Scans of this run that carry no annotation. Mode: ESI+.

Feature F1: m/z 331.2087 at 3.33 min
[120.0643,47],[149.0577,127],[150.0636,109],[189.1026,38],[199.1419,38],[203.0891,38],[217.0798,41],[258.1637,45],[284.1389,39],[331.2070,1000]

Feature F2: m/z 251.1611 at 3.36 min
[86.0948,165],[96.9736,105],[123.0790,142],[125.0634,99],[245.1104,170],[251.1583,1000]

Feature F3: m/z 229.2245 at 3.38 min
[103.0813,109],[148.0809,70],[158.8836,26],[179.9675,101],[184.1704,448],[192.1482,79],[210.1977,73],[229.2240,1000]

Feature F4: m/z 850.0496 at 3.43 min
[246.9197,88],[288.9323,65],[299.9321,80],[523.9469,142],[543.9657,96],[675.9965,116],[808.0016,1000],[808.9960,236],[809.9973,76],[850.0434,318]

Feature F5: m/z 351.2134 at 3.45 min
[151.0162,43],[164.1215,45],[215.1470,43],[235.0999,46],[277.1046,44],[293.1387,46],[295.1755,38],[304.1815,36],[349.1617,50],[351.2109,1000]

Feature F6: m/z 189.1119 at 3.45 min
[111.0774,54],[144.0741,200],[171.1017,406],[189.1141,1000]

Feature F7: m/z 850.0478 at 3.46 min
[163.0769,88],[299.9206,89],[372.1923,89],[431.9478,106],[471.9579,118],[675.9793,147],[693.9808,103],[808.0036,1000],[809.0169,239],[850.0452,508]

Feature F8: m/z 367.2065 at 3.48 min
[139.0343,188],[153.9854,188],[166.0832,174],[265.1543,208],[277.1396,205],[281.1259,245],[347.1893,174],[365.1389,536],[365.1935,1000],[367.2045,826]

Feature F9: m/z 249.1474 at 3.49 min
[95.0766,864],[127.0758,1000],[185.0712,840],[204.0832,420],[245.0977,555]

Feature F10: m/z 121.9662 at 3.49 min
[91.0520,270],[103.9551,358],[105.0680,126],[121.9634,1000]

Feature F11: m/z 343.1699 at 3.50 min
[129.0542,158],[134.0448,170],[135.0797,135],[143.1110,139],[163.0742,168],[181.0470,295],[209.1146,187],[226.0763,131],[263.1416,154],[343.1730,1000]

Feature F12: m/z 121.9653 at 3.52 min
[93.0739,110],[121.9656,1000]

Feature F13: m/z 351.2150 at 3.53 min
[113.0588,123],[130.0563,98],[143.1042,134],[171.1508,105],[215.1223,110],[220.0959,94],[253.1396,100],[280.1317,92],[349.1968,140],[351.2103,1000]

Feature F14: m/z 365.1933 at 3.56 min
[91.0580,261],[147.1126,201],[166.0457,214],[169.1030,172],[183.1047,177],[215.1336,172],[233.1254,162],[288.0903,165],[346.1445,193],[365.1914,1000]

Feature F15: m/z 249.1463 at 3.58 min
[125.0754,125],[160.1188,152],[175.1120,149],[186.1280,185],[231.1473,134],[235.0046,125],[235.0701,116],[249.1443,1000]

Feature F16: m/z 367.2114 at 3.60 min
[229.1209,390],[251.1252,757],[289.0724,367],[307.1464,473],[309.0440,384],[330.2520,355],[331.2070,426],[365.1313,1000],[365.1942,379],[365.2335,438]

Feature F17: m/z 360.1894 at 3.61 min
[163.0778,320],[209.0757,475],[238.2157,355],[256.0682,345],[256.2277,1000],[311.1295,370],[326.2389,330],[340.1899,320],[340.2560,300],[342.1818,795]

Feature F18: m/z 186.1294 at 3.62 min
[99.0644,543],[123.1190,778],[123.9632,519],[128.1022,506],[135.9507,901],[146.9627,1000],[163.1128,580],[169.1218,716],[170.0565,976],[173.1208,728]

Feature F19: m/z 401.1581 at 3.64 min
[159.0754,251],[167.0718,1000],[175.0391,251],[217.0826,228],[220.0931,248],[224.0466,241],[280.1119,244],[383.1538,682],[399.2009,360],[401.1641,781]

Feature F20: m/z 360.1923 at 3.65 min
[104.9597,107],[151.0397,133],[178.0102,118],[228.0808,139],[313.1880,105],[314.1208,101],[325.2108,96],[340.2539,109],[342.1931,151],[360.1898,1000]

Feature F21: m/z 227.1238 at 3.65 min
[85.1015,182],[93.0647,90],[115.0766,96],[134.9774,76],[135.1186,117],[151.0713,90],[151.1133,143],[191.1508,150],[191.1776,113],[227.1276,1000]

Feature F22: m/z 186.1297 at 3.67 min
[109.0675,190],[111.0465,47],[121.0999,314],[127.0903,58],[157.0846,178],[163.1138,655],[163.9440,248],[181.1315,337],[186.1329,1000]

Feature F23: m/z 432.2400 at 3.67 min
[133.0883,298],[177.1075,239],[213.0003,219],[233.9809,202],[245.1156,253],[254.1474,193],[293.2074,1000],[314.1441,239],[430.2260,239],[432.2380,580]

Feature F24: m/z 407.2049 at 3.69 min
[110.0720,82],[227.1298,90],[232.0938,97],[233.1142,144],[248.1270,81],[249.0876,78],[251.1228,370],[309.2276,91],[358.1287,87],[407.2016,1000]

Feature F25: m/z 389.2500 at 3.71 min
[125.0956,106],[167.0711,169],[191.0720,102],[197.0138,108],[245.1329,122],[259.1186,102],[337.1205,101],[338.1993,94],[369.1326,96],[389.2471,1000]

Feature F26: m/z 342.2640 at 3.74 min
[93.0676,109],[109.1011,125],[135.0794,109],[181.0472,179],[187.0723,113],[201.1098,171],[223.1297,105],[263.0711,107],[324.2408,141],[342.2638,1000]

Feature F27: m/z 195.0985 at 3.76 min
[95.0863,186],[153.9548,192],[169.1396,46],[190.9867,175],[195.0956,1000]

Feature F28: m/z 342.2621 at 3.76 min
[123.1120,226],[167.0685,226],[173.1119,180],[182.0525,174],[201.1220,243],[220.9220,210],[225.1243,246],[273.1812,187],[305.1744,256],[342.2624,1000]

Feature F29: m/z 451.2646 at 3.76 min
[183.1068,297],[240.0714,217],[244.0685,217],[249.0832,251],[251.1268,238],[251.1598,226],[417.3273,241],[434.2671,220],[449.2591,693],[451.2677,1000]

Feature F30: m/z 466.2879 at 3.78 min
[95.0475,353],[209.1258,388],[245.0920,335],[258.0909,347],[287.1240,394],[295.1571,412],[384.1108,318],[421.2157,329],[464.2749,335],[466.2908,1000]

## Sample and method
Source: Homo sapiens
Mass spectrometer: maXis
Preparation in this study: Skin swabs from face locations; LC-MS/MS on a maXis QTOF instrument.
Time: day 14, 84 hours after use
Material: facial skin swab
Treatment: Colgate facial cleanser
Project: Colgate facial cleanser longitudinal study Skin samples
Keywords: Facial cleanser, skin, temporal
MassIVE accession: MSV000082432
